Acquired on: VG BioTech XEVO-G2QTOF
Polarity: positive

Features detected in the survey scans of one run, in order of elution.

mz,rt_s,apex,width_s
207.159,665,6.0e2,5
354.403,665,3.3e2,1
611.317,665,3.4e2,3
124.088,665,3.8e2,2
251.184,665,3.3e2,1
391.291,666,4.4e2,1
794.252,666,5.5e2,2
170.095,666,2.9e2,3
279.228,666,3.8e2,1
226.178,666,5.9e2,2
271.285,666,3.8e2,0
235.182,666,3.7e2,3
295.221,666,3.1e2,2
659.231,666,6.4e2,1
283.261,667,6.1e2,1
338.338,667,6.8e2,1
659.225,667,5.8e2,2
240.163,667,4.6e2,1
1241.542,667,3.0e2,1
339.251,667,4.0e2,1
171.149,667,5.9e2,3
659.238,667,3.5e2,1
207.165,667,3.1e2,1
611.329,667,2.9e2,1
284.290,667,5.6e2,1
270.282,667,4.4e2,1
265.253,667,5.6e2,2
623.262,668,4.4e2,1
265.260,668,4.0e2,1
391.279,668,3.5e2,1
207.157,668,4.3e2,1
153.141,668,3.0e2,1
281.252,668,4.0e2,1
611.322,668,2.9e2,1
112.087,668,4.3e2,4
256.267,668,3.0e2,1
149.026,668,2.9e2,1
279.232,669,3.5e2,4
267.274,669,4.2e2,1
240.159,669,6.0e2,7
354.408,669,4.8e2,2
245.114,669,4.1e2,1
158.116,669,3.3e2,3
142.098,669,4.1e2,6
354.418,669,2.9e2,1
207.160,670,6.1e2,2
158.119,670,4.6e2,1
283.276,670,5.9e2,1
124.087,670,4.4e2,1
338.337,670,3.7e2,1
289.141,670,3.2e2,3
151.092,671,3.4e2,1
308.294,671,3.4e2,1
130.158,671,5.2e2,3
391.290,671,3.9e2,1
153.138,671,6.4e2,4
270.283,671,3.0e2,1
240.163,671,5.8e2,1
637.274,671,4.4e2,1
672.523,671,3.3e2,1
158.116,671,5.3e2,3
591.260,672,3.7e2,2
631.233,672,4.2e2,2
142.100,672,3.4e2,1
171.149,672,7.6e2,3
236.141,672,3.2e2,1
282.224,672,2.9e2,1
584.473,672,3.3e2,2
267.270,672,3.1e2,1
628.499,672,5.3e2,1
649.428,672,3.4e2,2
595.287,672,4.8e2,1
354.405,672,4.4e2,1
245.113,672,4.3e2,1
200.165,672,4.2e2,4
240.159,673,6.7e2,2
517.352,673,3.8e2,1
226.179,673,7.6e2,4
254.152,673,3.9e2,2
289.142,673,3.6e2,1
270.278,673,4.1e2,1
540.444,673,3.9e2,2
245.116,673,6.6e2,1
540.453,673,3.6e2,2
452.391,673,2.9e2,1
605.406,673,2.8e2,1
236.142,673,3.6e2,1
235.175,673,3.5e2,3
142.097,673,3.3e2,1
496.417,673,3.3e2,1
207.164,673,3.0e2,1
517.341,673,3.0e2,1
281.246,674,4.5e2,1
111.019,674,4.3e2,4
391.335,674,3.8e2,1
517.352,674,3.5e2,1
254.156,674,3.3e2,2
270.281,674,3.1e2,1
592.261,674,3.9e2,1
473.325,674,4.2e2,2
338.346,674,3.1e2,1
295.228,674,2.9e2,0
245.112,674,5.3e2,1
584.477,674,3.5e2,1
153.136,674,6.8e2,2
385.273,674,3.7e2,2
200.163,674,3.6e2,4
198.147,674,3.2e2,2
111.022,675,3.5e2,1
436.393,675,3.2e2,1
429.304,675,3.2e2,2
452.394,675,4.4e2,1
429.289,675,3.9e2,1
245.116,675,5.0e2,1
289.140,675,3.8e2,1
207.158,675,4.8e2,5
184.131,675,3.7e2,2
525.228,675,3.2e2,1
593.267,676,6.5e2,1
226.175,676,5.4e2,1
187.126,676,3.0e2,3
142.097,676,3.0e2,2
226.178,676,4.7e2,2
235.184,676,3.6e2,1
245.114,676,5.2e2,3
245.117,676,5.0e2,1
251.181,676,2.9e2,1
112.086,677,4.1e2,2
354.407,677,5.1e2,4
289.143,677,3.3e2,1
124.086,677,4.9e2,4
271.271,677,3.0e2,1
251.184,677,3.5e2,1
354.415,678,4.9e2,1
207.161,678,5.7e2,1
143.123,678,3.1e2,1
251.181,678,2.9e2,1
254.150,678,2.9e2,1
254.154,679,3.6e2,1
236.959,679,3.1e2,1
251.186,679,2.8e2,1
111.021,679,3.0e2,1
354.416,679,3.5e2,1
242.284,680,4.3e2,2
234.963,680,3.0e2,1
142.096,680,3.6e2,0
236.143,680,3.8e2,6
351.198,680,3.8e2,1
525.239,680,3.0e2,1
226.178,680,5.6e2,3
184.134,680,4.3e2,2
349.180,680,3.6e2,1
365.170,680,3.0e2,3
525.208,680,2.9e2,1
184.130,681,3.9e2,1
245.114,681,6.6e2,2
236.963,681,3.4e2,1
289.139,681,5.1e2,2
367.190,681,4.1e2,2
149.023,681,3.2e2,2
207.160,681,3.7e2,1
202.180,681,3.0e2,3
351.185,681,2.9e2,0
124.086,681,5.5e2,3
354.408,681,4.1e2,1
335.197,682,4.8e2,1
233.079,682,3.0e2,1
525.225,682,6.4e2,3
349.173,682,3.7e2,2
234.963,682,4.2e2,2
254.154,682,4.0e2,3
153.137,682,5.8e2,3
289.142,682,3.8e2,1
339.348,682,3.2e2,2
283.261,682,3.1e2,1
367.185,683,4.4e2,1
525.234,683,3.0e2,1
354.413,683,4.4e2,1
363.156,683,3.2e2,1
335.203,683,3.1e2,2
236.146,683,2.9e2,1
242.282,683,2.9e2,1
422.300,683,5.9e2,1
184.132,683,5.4e2,1
349.178,683,4.0e2,1
124.087,683,4.4e2,7
289.135,683,4.5e2,2
226.176,683,4.2e2,1
354.405,684,4.2e2,1
171.146,684,5.5e2,1
289.139,684,5.9e2,1
182.186,684,3.6e2,1
646.238,684,5.2e2,1
422.298,685,3.3e2,2
143.126,685,3.1e2,1
235.181,685,3.0e2,1
422.290,685,3.4e2,2
289.143,685,5.8e2,2
254.154,685,4.2e2,4
225.162,687,3.4e2,2
